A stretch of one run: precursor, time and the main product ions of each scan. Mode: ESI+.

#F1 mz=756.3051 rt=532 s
95.064 (28), 174.013 (27), 177.009 (32), 216.922 (30), 294.925 (29), 417.361 (30), 424.265 (28), 515.375 (54), 685.438 (100), 686.436 (70)

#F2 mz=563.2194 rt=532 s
135.004 (23), 158.962 (23), 206.904 (27), 226.958 (54), 282.274 (30), 444.493 (27), 523.299 (24), 532.375 (23), 547.390 (28), 561.391 (100)

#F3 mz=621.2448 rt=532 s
135.002 (57), 251.152 (58), 311.285 (66), 373.007 (55), 439.314 (48), 555.377 (63), 618.412 (52), 619.411 (100), 619.446 (80), 619.457 (82)

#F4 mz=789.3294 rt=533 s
122.097 (98), 130.158 (76), 207.101 (48), 217.086 (50), 226.949 (40), 279.085 (57), 505.271 (65), 617.394 (100), 677.418 (48), 729.530 (55)

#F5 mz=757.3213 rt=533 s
156.990 (63), 226.947 (87), 229.005 (64), 262.971 (72), 595.625 (68), 685.433 (100), 686.429 (95), 687.437 (95), 688.445 (62), 749.530 (78)

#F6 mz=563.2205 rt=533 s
105.027 (43), 132.986 (41), 158.961 (65), 164.116 (40), 202.117 (42), 226.952 (100), 560.454 (41), 560.567 (44), 561.321 (41), 561.394 (40)

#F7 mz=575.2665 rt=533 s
159.124 (40), 227.198 (36), 301.203 (35), 351.189 (57), 463.305 (81), 538.306 (37), 551.977 (39), 573.406 (38), 573.436 (100), 573.535 (35)

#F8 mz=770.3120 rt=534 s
102.098 (21), 108.081 (100), 109.083 (33), 110.060 (18), 158.965 (35), 226.953 (62), 259.914 (18), 335.221 (22), 495.257 (19), 685.472 (22)

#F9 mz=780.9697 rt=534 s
107.070 (8), 118.125 (13), 122.096 (100), 123.097 (12), 190.100 (10), 226.951 (12), 280.091 (9), 357.072 (12), 777.562 (8), 778.561 (19)

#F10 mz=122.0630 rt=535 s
106.065 (100), 107.073 (99), 108.077 (13), 120.079 (20)

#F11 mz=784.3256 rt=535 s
122.097 (100), 123.099 (13), 158.965 (10), 226.956 (16), 279.081 (10), 449.205 (10), 562.339 (8), 729.541 (10), 781.176 (12), 782.193 (15)

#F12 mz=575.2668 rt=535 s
98.025 (39), 131.092 (39), 216.926 (36), 236.982 (42), 351.168 (73), 371.162 (43), 372.173 (58), 463.306 (100), 573.391 (63), 573.425 (55)

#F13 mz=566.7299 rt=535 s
158.968 (44), 161.015 (24), 226.953 (85), 312.357 (19), 330.380 (21), 439.669 (25), 446.682 (21), 483.826 (19), 563.377 (100), 564.380 (59)

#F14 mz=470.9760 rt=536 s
116.052 (89), 118.051 (47), 128.151 (18), 172.115 (100), 195.058 (18), 204.082 (32), 286.030 (26), 287.032 (17), 469.348 (18), 469.474 (18)

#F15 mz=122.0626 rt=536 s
106.064 (100), 106.095 (7), 107.043 (17), 107.072 (89), 108.074 (27), 120.081 (23)

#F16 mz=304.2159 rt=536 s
162.019 (24), 186.794 (4), 212.235 (100), 213.239 (19), 213.271 (17), 219.972 (4), 228.106 (2), 275.150 (16)

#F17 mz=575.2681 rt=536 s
234.930 (61), 351.171 (65), 359.173 (73), 461.372 (64), 463.297 (82), 465.150 (58), 573.385 (100), 573.414 (79), 573.510 (58), 573.671 (94)

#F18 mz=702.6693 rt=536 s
158.962 (43), 226.950 (100), 243.932 (21), 249.965 (15), 413.273 (16), 481.285 (15), 495.864 (15), 669.968 (19), 670.969 (16), 699.480 (22)

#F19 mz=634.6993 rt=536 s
158.964 (100), 183.227 (24), 190.087 (23), 226.952 (63), 227.954 (35), 598.375 (24), 599.877 (24), 631.220 (22), 631.430 (43), 632.447 (24)

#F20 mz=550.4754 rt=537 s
175.039 (91), 179.011 (80), 181.048 (100), 193.056 (95), 209.823 (86), 287.143 (100), 296.336 (89), 369.206 (82), 515.271 (87), 548.638 (79)

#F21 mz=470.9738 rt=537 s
116.052 (51), 117.045 (13), 135.004 (11), 158.963 (11), 159.883 (10), 172.114 (100), 173.117 (19), 174.109 (19), 210.068 (12), 469.382 (19)

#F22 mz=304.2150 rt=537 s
154.981 (24), 166.044 (59), 170.095 (27), 206.089 (22), 212.236 (100), 213.236 (46), 243.015 (33), 252.049 (32), 275.147 (24), 302.285 (29)

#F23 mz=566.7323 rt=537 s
158.964 (70), 159.964 (21), 185.114 (27), 226.950 (100), 295.096 (28), 310.319 (28), 372.154 (23), 390.237 (25), 564.375 (41), 564.605 (42)

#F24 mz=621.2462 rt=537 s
107.968 (72), 158.961 (100), 197.976 (73), 216.931 (76), 252.846 (73), 260.058 (73), 340.356 (84), 599.994 (88), 619.399 (91), 619.430 (97)

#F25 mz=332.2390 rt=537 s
129.996 (74), 152.130 (31), 208.105 (28), 240.267 (100), 241.278 (39), 260.090 (31), 277.141 (29), 289.163 (38), 302.160 (26), 330.340 (23)

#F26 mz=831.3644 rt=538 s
173.078 (45), 173.111 (33), 216.924 (74), 226.950 (100), 249.080 (53), 352.900 (33), 607.347 (49), 612.416 (35), 719.460 (34), 720.472 (50)

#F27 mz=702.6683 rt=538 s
129.992 (20), 156.987 (22), 158.967 (100), 187.955 (25), 226.953 (61), 242.932 (22), 336.150 (20), 435.281 (21), 488.323 (24), 700.786 (20)

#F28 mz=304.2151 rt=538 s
134.083 (41), 148.114 (32), 163.057 (28), 212.238 (100), 213.234 (41), 213.256 (25), 273.137 (19), 287.120 (44), 288.139 (43), 291.130 (38)

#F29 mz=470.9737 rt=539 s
103.049 (14), 116.053 (12), 117.058 (21), 129.987 (11), 135.004 (12), 172.064 (15), 172.114 (100), 174.113 (11), 208.071 (11), 301.669 (12)

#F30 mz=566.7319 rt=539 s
158.965 (100), 162.948 (33), 163.149 (22), 172.120 (23), 226.950 (90), 312.322 (26), 563.372 (44), 563.856 (24), 564.377 (60), 564.593 (24)

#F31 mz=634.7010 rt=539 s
158.961 (56), 226.949 (100), 227.960 (18), 230.996 (20), 283.260 (48), 294.930 (16), 370.352 (16), 371.159 (16), 563.364 (18), 632.916 (21)

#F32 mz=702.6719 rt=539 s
158.966 (43), 226.952 (100), 227.956 (24), 243.953 (18), 265.955 (17), 438.259 (17), 669.397 (18), 669.466 (31), 669.969 (19), 670.108 (17)

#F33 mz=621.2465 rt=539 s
156.044 (60), 158.966 (59), 240.950 (55), 270.983 (69), 283.258 (100), 297.278 (65), 511.177 (58), 618.454 (60), 618.622 (53), 619.553 (60)

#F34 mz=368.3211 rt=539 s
173.072 (100), 184.917 (89), 205.161 (70), 240.268 (50), 274.797 (11), 282.277 (30), 325.333 (73), 355.118 (86)

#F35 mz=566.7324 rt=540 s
158.964 (45), 159.977 (19), 226.951 (100), 282.284 (20), 532.362 (22), 563.384 (46), 564.376 (50), 564.457 (21), 564.592 (24), 564.655 (20)

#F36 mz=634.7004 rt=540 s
158.964 (51), 184.882 (27), 226.951 (100), 238.802 (27), 281.108 (28), 283.260 (42), 310.314 (37), 362.925 (35), 590.100 (24), 631.421 (25)

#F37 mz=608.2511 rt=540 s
135.006 (43), 226.951 (42), 256.238 (41), 316.066 (44), 317.053 (79), 564.285 (77), 566.252 (46), 582.371 (46), 605.422 (100), 606.438 (49)

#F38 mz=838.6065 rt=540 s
120.016 (16), 158.965 (32), 226.953 (100), 227.953 (16), 294.939 (27), 362.924 (30), 428.853 (15), 430.919 (27), 593.029 (15), 754.584 (15)

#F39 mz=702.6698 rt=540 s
104.886 (13), 158.964 (52), 226.951 (100), 227.952 (15), 228.045 (14), 265.958 (15), 294.943 (12), 309.140 (13), 669.980 (17), 699.487 (14)

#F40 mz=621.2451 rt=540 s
158.958 (68), 226.954 (100), 233.113 (39), 289.889 (42), 298.109 (45), 310.324 (39), 313.213 (35), 316.065 (44), 589.317 (57), 619.417 (66)

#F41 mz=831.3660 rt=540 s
226.952 (100), 247.078 (30), 253.026 (29), 265.957 (31), 270.983 (39), 329.246 (30), 333.223 (29), 546.459 (33), 607.357 (29), 720.476 (31)

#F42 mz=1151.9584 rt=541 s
226.951 (100), 242.926 (51), 265.957 (88), 270.980 (88), 362.929 (41), 498.905 (78), 566.909 (52), 702.870 (46), 758.027 (55), 1150.311 (49)

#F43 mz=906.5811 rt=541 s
158.964 (20), 226.952 (100), 252.871 (29), 265.963 (25), 270.980 (20), 297.931 (26), 362.923 (38), 379.912 (33), 430.909 (93), 843.616 (20)

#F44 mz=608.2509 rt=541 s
133.004 (27), 226.952 (49), 265.959 (100), 299.020 (38), 317.051 (45), 538.356 (29), 539.484 (30), 565.251 (39), 576.381 (33), 604.527 (34)

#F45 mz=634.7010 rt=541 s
113.999 (18), 132.984 (16), 158.964 (100), 226.951 (78), 227.963 (20), 311.299 (24), 418.269 (23), 420.882 (17), 530.018 (16), 598.392 (17)

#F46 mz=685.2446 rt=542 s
136.003 (57), 161.992 (55), 201.778 (60), 207.042 (63), 239.110 (60), 341.017 (99), 354.347 (59), 361.025 (100), 487.383 (57), 650.918 (54)

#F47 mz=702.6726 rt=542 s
158.964 (66), 159.964 (15), 226.950 (100), 265.965 (14), 574.335 (14), 635.423 (15), 665.439 (15), 669.963 (26), 699.479 (15), 699.992 (30)

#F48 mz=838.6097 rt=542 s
122.872 (12), 158.963 (26), 175.115 (10), 213.006 (9), 220.058 (11), 226.951 (100), 267.232 (10), 362.923 (15), 364.941 (9), 430.912 (25)

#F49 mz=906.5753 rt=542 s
144.819 (12), 158.964 (18), 226.951 (100), 242.938 (14), 261.154 (13), 294.938 (23), 362.924 (43), 387.099 (15), 430.908 (16), 447.903 (12)

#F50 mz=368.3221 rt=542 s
121.096 (73), 135.115 (64), 185.887 (80), 221.901 (59), 253.828 (84), 262.997 (59), 282.187 (100), 310.114 (91), 324.363 (68), 368.325 (79)

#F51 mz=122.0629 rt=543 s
106.065 (74), 107.072 (100), 108.079 (14)

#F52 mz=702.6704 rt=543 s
97.134 (9), 107.074 (9), 122.107 (11), 158.963 (32), 226.951 (100), 227.957 (14), 228.962 (9), 311.317 (10), 362.952 (10), 669.464 (13)

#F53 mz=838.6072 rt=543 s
158.965 (40), 177.043 (11), 222.091 (11), 226.949 (100), 294.939 (13), 362.923 (28), 371.160 (11), 371.210 (10), 430.907 (15), 432.911 (11)

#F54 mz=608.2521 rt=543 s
129.986 (71), 135.005 (95), 159.966 (66), 180.965 (74), 197.976 (59), 226.949 (63), 267.002 (92), 283.259 (93), 353.215 (58), 605.416 (100)

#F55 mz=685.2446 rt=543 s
135.935 (78), 149.047 (68), 158.966 (86), 221.084 (75), 297.278 (75), 360.022 (71), 439.130 (70), 476.998 (68), 682.433 (74), 683.421 (100)

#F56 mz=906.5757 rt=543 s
158.962 (14), 226.950 (100), 227.954 (18), 242.928 (13), 294.943 (11), 313.290 (9), 362.922 (19), 363.917 (10), 403.131 (9), 430.911 (29)

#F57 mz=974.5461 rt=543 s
110.970 (19), 158.964 (25), 226.951 (100), 255.174 (19), 294.936 (35), 362.925 (64), 427.875 (23), 430.913 (51), 770.836 (19), 857.598 (19)

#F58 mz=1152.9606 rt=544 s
110.985 (64), 200.953 (54), 226.945 (71), 306.904 (57), 323.138 (57), 362.928 (54), 401.927 (53), 430.917 (87), 523.061 (59), 1151.269 (100)

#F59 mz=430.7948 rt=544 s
153.001 (14), 158.964 (48), 227.954 (15), 228.845 (11), 240.061 (13), 279.056 (12), 310.289 (11), 311.145 (11), 311.292 (100), 343.177 (13)

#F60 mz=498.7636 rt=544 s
145.064 (26), 158.962 (100), 159.969 (44), 172.123 (30), 176.070 (25), 184.898 (29), 226.952 (47), 270.328 (26), 287.035 (32), 298.924 (31)

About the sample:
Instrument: maXis
Run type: standard
Method: Bruker maXis qTOF, positive ESI, C18 reversed phase LC-MS/MS
Material: natural product library compound MLS001141366
Data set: NIH Natural Products Library
